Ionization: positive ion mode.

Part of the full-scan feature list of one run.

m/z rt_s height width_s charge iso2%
130.050 109 5.2e1 5 - -
158.961 109 3.3e1 9 - -
645.178 109 2.3e1 3 - -
113.035 111 5.4e1 3 - -
416.022 111 2.4e1 2 - -
205.120 111 1.7e1 4 - -
119.049 112 3.5e1 2 - -
189.961 112 3.6e1 6 - -
524.205 112 3.1e1 3 - -
612.077 112 1.3e1 3 - -
104.111 112 1.1e1 6 - -
166.061 113 5.6e1 5 - -
241.158 113 3.2e1 5 - -
290.986 113 2.8e1 5 - -
298.574 113 1.6e1 4 - -
269.163 113 5.6e1 4 - -
308.086 113 4.7e1 4 - -
355.081 113 3.4e1 3 - -
213.983 113 3.0e1 4 - -
450.202 114 1.4e1 2 - -
102.092 115 2.2e1 10 - -
170.046 115 4.7e1 5 - -
189.130 115 2.2e1 4 - -
142.056 115 1.4e1 6 - -
233.154 116 2.2e1 4 - -
128.953 119 2.8e1 9 - -
121.067 119 2.5e1 5 - -
114.971 119 1.2e1 6 - -
270.109 119 3.5e1 4 - -
186.957 120 1.7e1 7 - -
113.964 121 3.5e1 6 - -
241.156 121 2.9e1 7 - -
114.977 121 1.0e1 9 - -
116.073 122 3.3e1 3 - -
186.967 122 1.0e1 6 - -
258.146 122 3.3e1 4 - -
253.128 125 1.1e1 6 - -
155.004 125 1.5e1 4 - -
117.941 125 1.0e1 6 - -
114.972 126 1.0e1 5 - -
158.006 126 1.0e1 6 - -
158.964 127 5.1e1 15 1 -
251.106 128 1.4e1 3 - -
128.955 128 4.0e1 9 - -
123.041 130 1.0e1 5 - -
145.052 130 1.2e1 4 - -
112.964 130 1.2e1 6 - -
113.964 132 4.3e1 5 - -
111.021 132 2.0e1 4 - -
111.979 132 1.1e1 4 - -
568.147 132 5.1e1 4 - -
189.122 133 1.3e1 2 - -
114.970 133 1.0e1 5 - -
111.017 135 1.3e1 9 - -
128.951 136 3.3e1 8 - -
186.954 136 1.6e1 4 - -
306.163 136 1.5e1 3 - -
158.005 136 1.1e1 4 - -
158.966 137 5.9e1 2 - -
120.089 137 1.0e1 7 - -
539.134 138 1.4e1 3 - -
182.081 138 1.3e1 6 - -
347.202 138 1.6e1 3 - -
139.031 138 1.2e1 5 - -
638.186 139 1.0e1 3 - -
141.961 139 5.9e1 66 - -
388.225 139 3.3e1 4 - -
283.130 141 5.3e1 3 - -
102.092 142 2.3e1 17 - -
215.137 142 1.9e1 4 - -
113.967 143 5.1e1 36 - -
130.968 143 3.9e1 19 - -
271.076 143 3.2e1 5 - -
179.051 144 3.9e1 8 - -
145.934 144 1.3e1 6 - -
535.132 144 1.7e1 3 - -
305.128 146 3.2e1 3 - -
155.006 146 1.7e1 6 - -
120.077 147 1.9e1 2 - -
138.057 147 1.4e1 3 - -
117.939 147 1.1e1 7 - -
417.232 148 1.5e1 4 - -
128.954 148 3.4e1 14 - -
111.022 149 2.0e1 8 - -
454.195 149 1.0e1 3 - -
286.178 150 3.6e1 2 - -
116.073 150 3.1e1 3 - -
434.169 150 2.0e1 3 - -
113.968 151 4.9e1 6 - -
111.986 151 1.1e1 7 - -
158.003 151 1.1e1 4 - -
186.959 152 2.2e1 6 - -
149.063 153 6.5e1 3 - -
103.056 153 4.5e1 2 - -
107.050 153 2.1e1 3 - -
452.184 154 3.1e1 5 - -
522.252 154 1.6e1 2 - -
137.064 155 3.3e1 3 - -
112.961 156 1.5e1 3 - -
369.103 157 1.6e1 3 - -
114.971 157 1.4e1 4 - -
143.120 157 1.3e1 3 - -
317.181 158 2.5e1 4 - -
422.173 158 2.1e1 4 - -
111.020 158 2.1e1 6 - -
308.093 159 3.3e1 4 - -
249.128 159 2.7e1 4 - -
102.090 159 1.9e1 8 - -
115.965 159 1.2e1 14 - -
171.063 159 2.1e1 4 - -
213.168 159 1.1e1 2 - -
113.965 160 5.1e1 19 - -
186.954 160 1.7e1 7 - -
141.963 161 6.0e1 6 - -
441.164 162 2.5e1 4 - -
516.229 162 1.2e1 4 - -
423.167 162 1.7e1 2 - -
319.040 162 1.5e1 3 - -
290.177 163 1.6e1 3 - -
132.101 163 1.7e1 2 - -
130.969 164 4.4e1 17 - -
173.128 164 2.9e1 3 - -
201.122 164 2.3e1 3 - -
331.194 164 2.0e1 4 - -
447.150 165 1.1e1 3 - -
102.094 165 2.0e1 9 - -
405.163 167 1.5e1 5 - -
260.168 167 2.4e1 3 - -
128.953 169 4.7e1 13 - -
155.000 169 2.4e1 4 - -
114.971 170 1.0e1 4 - -
177.056 170 1.1e1 5 - -
204.148 171 1.4e1 3 - -
111.981 173 1.3e1 14 - -
113.965 173 5.9e1 17 - -
363.173 173 1.5e1 4 - -
360.211 174 1.7e1 5 - -
110.019 174 1.0e1 4 - -
102.092 175 1.7e1 10 - -
155.007 175 1.3e1 4 - -
111.018 175 2.3e1 5 - -
135.104 176 5.0e1 2 - -
335.117 176 4.8e1 3 - -
319.137 176 5.9e1 4 - -
115.969 176 1.1e1 11 - -
168.069 177 2.2e1 4 - -
130.970 178 5.0e1 11 1 -
128.957 178 3.6e1 5 - -
332.217 178 2.4e1 2 - -
205.050 179 1.2e1 3 - -
114.968 179 1.1e1 4 - -
158.004 180 1.4e1 10 - -
100.509 181 1.2e1 4 - -
112.013 183 1.1e1 5 - -
206.047 184 2.8e1 2 - -
217.074 184 1.4e1 5 - -
232.177 185 1.4e1 3 - -
158.001 185 1.1e1 4 - -
141.959 185 5.3e1 4 - -
218.117 185 1.8e1 3 - -
186.962 186 2.2e1 8 - -
116.069 187 1.4e1 3 - -
102.091 187 2.7e1 6 - -
348.180 188 1.2e1 3 - -
141.963 188 5.2e1 5 - -
130.970 189 3.5e1 11 - -
111.986 189 1.2e1 3 - -
128.955 191 4.2e1 9 - -
261.144 191 1.6e1 3 - -
263.150 191 1.5e1 4 - -
237.090 191 1.9e1 3 - -
145.931 191 1.2e1 8 - -
146.062 192 6.2e1 3 - -
209.093 192 2.5e1 4 - -
130.066 192 1.2e1 5 - -
353.090 193 6.5e1 3 - -
140.045 193 2.3e1 3 - -
249.077 194 3.8e1 4 - -
295.168 194 3.4e1 2 - -
443.034 194 2.5e1 3 - -
302.131 194 1.9e1 2 - -
237.127 195 5.1e1 2 - -
102.093 195 2.2e1 27 - -
158.003 195 1.1e1 7 - -
111.019 195 2.3e1 17 - -
117.941 195 9.8e0 4 - -
110.016 196 1.1e1 3 - -
155.005 197 1.7e1 6 - -
130.969 198 4.4e1 21 - -
277.123 198 3.4e1 3 - -
494.180 198 1.1e1 4 - -
171.065 199 3.3e1 3 - -
222.124 199 1.4e1 4 - -
169.050 199 1.7e1 3 - -
158.005 199 1.5e1 9 - -
757.227 200 6.1e1 3 - -
727.224 200 1.4e1 4 - -
232.180 201 3.0e1 3 - -
111.022 201 2.6e1 5 - -
605.191 201 1.1e1 4 - -
141.964 201 5.5e1 3 - -
113.964 201 5.0e1 5 - -
186.960 203 3.0e1 5 - -
259.116 206 1.7e1 10 - -
169.971 207 1.0e1 5 - -
288.023 208 1.2e1 4 - -
197.084 208 2.5e1 2 - -
155.004 208 1.8e1 5 - -
227.177 208 1.3e1 3 - -
128.951 209 4.3e1 7 - -
374.235 209 2.4e1 4 - -
145.931 209 1.1e1 7 - -
100.511 209 1.0e1 11 - -
583.167 210 2.5e1 2 - -
611.166 211 6.2e1 3 - -
117.091 213 3.7e1 2 - -
154.997 213 2.2e1 5 - -
115.970 214 1.3e1 4 - -
130.967 215 4.4e1 6 - -
564.149 216 1.8e1 3 - -
608.120 217 6.5e1 2 - -
130.159 218 2.5e1 4 - -
501.123 219 1.8e1 3 - -
368.118 219 1.7e1 4 - -
467.124 220 4.6e1 3 - -
449.116 220 5.7e1 3 - -
159.971 220 1.2e1 6 - -
191.141 221 2.4e1 4 - -
113.966 221 5.8e1 47 - -
316.220 221 1.1e1 3 - -
263.143 222 2.5e1 4 - -
401.166 222 4.4e1 4 - -
243.053 223 2.7e1 4 - -
111.986 223 1.1e1 6 - -
406.166 223 5.4e1 4 - -
115.964 223 1.3e1 8 - -
112.963 224 1.3e1 5 - -
667.844 225 1.4e1 5 - -
114.975 225 1.3e1 4 - -
100.510 225 1.1e1 9 - -
102.093 226 2.4e1 13 - -
110.016 226 1.2e1 7 - -
688.362 227 1.0e1 2 - -
451.132 227 2.7e1 4 - -
332.222 227 1.5e1 3 - -
436.177 228 1.3e1 4 - -
159.110 228 1.3e1 3 - -
614.156 228 3.3e1 4 - -
603.142 228 3.3e1 4 - -
924.161 228 1.1e1 3 - -
682.086 229 1.0e1 3 - -
177.052 229 1.6e1 6 - -
159.961 229 1.2e1 5 - -
128.954 230 4.4e1 19 - -
186.956 230 2.1e1 4 - -
634.551 230 1.1e1 5 - -
158.009 230 1.7e1 4 - -
474.261 230 1.6e1 3 - -
110.017 230 1.0e1 3 - -
111.987 231 1.5e1 5 - -
338.550 231 2.3e1 6 - -
635.074 232 3.6e1 5 - -
155.004 232 1.6e1 4 - -
1146.312 233 5.3e1 2 - -
341.145 233 3.0e1 3 - -
225.154 233 1.1e1 4 - -
850.145 233 2.2e1 2 - -
587.138 234 5.2e1 4 - -
852.173 234 1.8e1 2 - -
617.117 234 1.2e1 4 - -
442.128 235 3.1e1 2 - -
114.973 235 1.1e1 7 - -
167.145 235 1.1e1 4 - -
609.151 236 5.9e1 3 - -
627.154 236 3.4e1 4 - -
642.278 237 1.3e1 6 - -
115.966 238 1.1e1 6 - -
552.305 238 3.0e1 3 - -
177.057 238 1.0e1 5 - -
291.176 239 4.9e1 3 - -
130.969 239 4.0e1 5 - -
112.017 239 1.2e1 4 - -
110.018 239 1.2e1 8 - -
582.143 239 2.7e1 5 - -
186.959 239 2.7e1 8 - -
635.289 239 1.2e1 4 - -
102.017 240 1.0e1 4 - -
582.170 241 2.7e1 5 - -
227.168 241 5.2e1 2 - -
443.135 241 4.4e1 3 - -
583.164 241 1.0e1 6 - -
371.220 242 2.8e1 4 - -
173.132 242 2.6e1 3 - -
210.159 242 2.4e1 3 - -
272.117 243 3.9e1 4 - -
433.120 244 4.9e1 5 - -
664.085 244 2.1e1 3 - -
1182.241 244 1.7e1 2 - -
787.222 245 2.5e1 4 - -
1407.191 245 3.2e1 3 - -
438.997 245 2.8e1 3 - -
304.167 246 2.2e1 4 - -
322.182 247 5.0e1 4 - -
431.101 247 6.1e1 3 - -
432.111 247 2.5e1 2 - -
589.610 248 1.3e1 3 - -
159.103 248 3.0e1 3 - -
111.986 248 1.8e1 8 - -
102.094 249 2.3e1 11 - -
589.288 249 1.8e1 4 - -
529.133 249 1.6e1 4 - -
113.061 249 1.3e1 4 - -
587.145 249 6.3e1 4 - -
330.550 249 3.3e1 4 - -
588.140 249 1.6e1 4 - -
619.078 250 5.2e1 4 - -
664.082 250 4.2e1 5 - -
665.076 250 2.7e1 3 - -
310.040 251 2.6e1 3 - -
708.060 251 1.4e1 2 - -
169.983 251 1.1e1 5 - -
159.107 252 2.2e1 4 - -
343.157 252 1.8e1 4 - -
581.164 252 1.3e1 4 - -
114.971 252 1.1e1 3 - -
113.965 253 5.1e1 17 - -
757.221 253 3.5e1 3 - -
112.016 253 2.1e1 3 - -
635.229 253 1.4e1 4 - -
758.243 253 1.1e1 5 - -
177.057 254 3.3e1 4 - -
369.120 254 1.5e1 5 - -
610.270 254 5.0e1 12 - -
186.955 254 2.3e1 11 - -
592.270 255 1.3e1 6 - -
102.092 256 1.9e1 4 - -
463.127 256 1.6e1 3 - -
646.092 257 1.5e1 4 - -
650.083 257 5.2e1 4 - -
636.234 257 2.9e1 4 - -
633.125 258 3.8e1 4 - -
945.673 258 2.4e1 3 2 -
1247.258 258 1.2e1 3 - -
450.220 258 1.2e1 4 - -
339.077 259 2.9e1 6 - -
112.021 259 1.2e1 5 - -
577.161 260 2.2e1 2 - -
611.171 260 2.6e1 5 - -
815.230 261 2.6e1 3 - -
112.960 261 1.0e1 3 - -
130.970 262 4.4e1 15 - -
302.214 262 1.4e1 3 - -
158.002 262 1.2e1 2 - -
202.096 263 3.8e1 5 - -
536.219 263 2.8e1 3 1 -
799.165 263 1.8e1 5 - -
516.023 263 1.2e1 4 - -
110.018 263 1.0e1 5 - -
756.190 263 6.3e1 2 - -
105.036 263 4.8e1 3 - -
337.061 263 2.9e1 4 - -
479.214 263 2.3e1 3 - -
811.119 264 6.4e1 4 - -
755.191 264 4.4e1 4 - -
609.302 264 1.1e1 4 - -
1436.329 264 1.4e1 2 - -
1303.277 265 5.3e1 3 - -
819.196 265 4.1e1 4 - -
840.126 265 2.7e1 4 - -
652.130 265 1.6e1 3 - -
663.135 265 1.5e1 3 - -
802.188 265 1.4e1 3 - -
629.210 265 4.3e1 3 - -
623.122 265 3.2e1 5 - -
373.247 265 3.1e1 5 - -
559.057 265 2.3e1 3 - -
1465.289 265 1.9e1 2 - -
841.136 266 3.2e1 2 - -
785.224 266 1.3e1 4 - -
339.070 266 1.6e1 5 - -
115.969 267 1.2e1 7 - -
128.953 268 4.2e1 28 - -
209.078 268 2.0e1 4 - -
737.083 269 2.4e1 4 3 -
158.002 269 1.2e1 7 - -
577.163 269 2.4e1 5 - -
110.016 269 1.2e1 5 - -
100.510 269 1.0e1 5 - -
249.108 270 1.4e1 3 - -
771.221 270 5.3e1 4 - -
115.965 270 1.5e1 4 - -
801.233 271 3.7e1 3 - -
536.236 271 2.9e1 3 - -
788.203 271 1.0e1 4 - -
112.960 271 1.0e1 8 - -
715.143 272 5.4e1 3 1 -
112.016 272 1.5e1 5 - -
110.024 272 1.0e1 7 - -
637.185 273 1.6e1 3 - -
496.225 274 3.9e1 4 - -
